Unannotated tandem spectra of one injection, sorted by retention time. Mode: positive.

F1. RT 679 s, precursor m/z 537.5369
281.298: 130
282.281: 999
283.284: 231
299.308: 252
318.796: 78
336.805: 121
337.811: 42
354.815: 50
363.792: 59
381.798: 141
408.791: 46
415.808: 42
426.802: 151
444.804: 51
471.795: 45
489.809: 74
537.536: 51

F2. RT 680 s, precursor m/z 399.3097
133.977: 57
135.971: 42
191.144: 85
264.101: 106
352.680: 130
353.182: 77
353.681: 62
397.301: 63
399.310: 999

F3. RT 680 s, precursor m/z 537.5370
281.297: 192
282.280: 999
283.283: 189
299.307: 228
318.795: 82
336.800: 95
354.813: 58
363.788: 54
381.799: 231
382.802: 40
408.793: 62
426.802: 155
444.807: 54
471.797: 54
489.807: 96
537.541: 49

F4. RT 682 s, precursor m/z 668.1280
108.087: 48
117.093: 62
157.103: 80
186.125: 56
249.063: 51
313.199: 63
351.230: 106
379.244: 49
380.246: 66
389.252: 140
390.252: 51
409.269: 85
438.298: 159
447.293: 121
467.313: 84
496.327: 89
505.338: 104
525.857: 60
563.375: 63
621.422: 67
622.424: 51
668.129: 999

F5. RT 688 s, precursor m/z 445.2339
115.963: 73
179.069: 165
259.034: 53
315.097: 98
333.108: 133
389.175: 178
443.257: 52
443.338: 999
445.236: 431

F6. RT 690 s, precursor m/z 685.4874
117.092: 833
157.103: 639
175.135: 944
186.123: 612
233.181: 320
331.213: 316
380.253: 325
389.250: 999
409.271: 679
409.773: 316
438.288: 714
438.791: 318
447.296: 893
467.310: 838
467.815: 376
496.333: 349
505.338: 694
525.351: 400
563.381: 612
621.419: 657
622.420: 365
679.466: 893

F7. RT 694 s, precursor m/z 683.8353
117.091: 999
175.133: 571
331.213: 422
338.114: 409
365.138: 518
366.141: 600
367.143: 385
371.242: 489
389.252: 696
409.268: 870
438.294: 569
438.790: 559
447.295: 858
467.314: 403
496.330: 733
496.834: 397
505.333: 731
525.357: 362
563.374: 600
621.419: 898
622.424: 420
679.458: 731

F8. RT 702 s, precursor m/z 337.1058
115.965: 72
133.973: 43
189.004: 63
335.185: 121
337.105: 999

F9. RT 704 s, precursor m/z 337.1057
115.964: 54
133.977: 63
174.990: 47
335.185: 157
337.106: 999

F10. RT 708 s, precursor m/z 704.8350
99.083: 107
117.090: 239
157.123: 109
175.132: 140
186.123: 149
273.190: 121
365.136: 999
380.251: 145
389.254: 196
400.267: 109
409.268: 171
409.778: 96
438.292: 233
438.798: 131
447.298: 191
467.308: 218
467.815: 170
496.331: 154
505.335: 185
554.862: 107
621.419: 171
679.459: 149

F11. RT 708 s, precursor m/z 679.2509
115.963: 77
264.273: 55
337.106: 543
338.109: 90
365.136: 999
366.140: 237

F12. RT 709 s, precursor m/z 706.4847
117.092: 37
175.133: 37
313.196: 44
351.224: 46
365.138: 398
366.139: 134
380.250: 40
389.252: 103
409.262: 72
438.289: 66
447.293: 85
467.310: 78
496.328: 117
505.335: 77
506.341: 35
525.354: 58
525.855: 39
563.380: 49
583.399: 35
621.422: 48
679.465: 63
706.488: 999

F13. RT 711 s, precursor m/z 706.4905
117.092: 87
157.122: 31
175.134: 34
365.137: 384
366.138: 61
380.251: 58
389.252: 73
409.267: 87
438.289: 65
447.289: 106
448.298: 38
467.313: 119
467.815: 33
496.328: 86
505.334: 57
525.355: 47
525.854: 39
563.378: 50
621.417: 50
679.461: 44
680.471: 37
706.488: 999

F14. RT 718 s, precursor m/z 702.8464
117.093: 364
313.198: 414
365.136: 999
371.242: 341
380.247: 410
389.254: 523
409.267: 747
409.766: 465
438.292: 838
438.795: 480
447.291: 656
448.291: 325
467.306: 854
496.328: 620
505.339: 405
525.354: 687
554.381: 335
554.880: 292
563.382: 374
621.418: 534
622.421: 281
679.456: 486

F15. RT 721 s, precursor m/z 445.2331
159.016: 51
179.068: 108
259.032: 127
289.110: 60
315.098: 92
333.109: 113
343.166: 57
389.167: 133
443.335: 999
445.234: 428

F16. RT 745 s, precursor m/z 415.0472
105.034: 409
106.037: 53
149.060: 999
150.062: 108
150.984: 113
195.009: 87
212.986: 95
220.989: 46
238.999: 238
283.027: 281

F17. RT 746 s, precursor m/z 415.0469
105.034: 277
149.060: 999
150.064: 113
150.984: 136
168.996: 68
177.002: 42
195.009: 70
212.983: 139
238.999: 234
265.016: 77
283.025: 261

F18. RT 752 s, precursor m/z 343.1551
105.034: 999
106.036: 59
149.057: 71
163.075: 993
164.079: 152
169.001: 45
239.002: 61

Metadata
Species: Homo sapiens
Instrument: maXis
Preparation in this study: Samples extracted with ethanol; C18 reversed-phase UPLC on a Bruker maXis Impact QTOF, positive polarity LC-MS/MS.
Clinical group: healthy late preterm infant
Material: feces
Method: C18 RP-UPLC maXis Impact positive mode
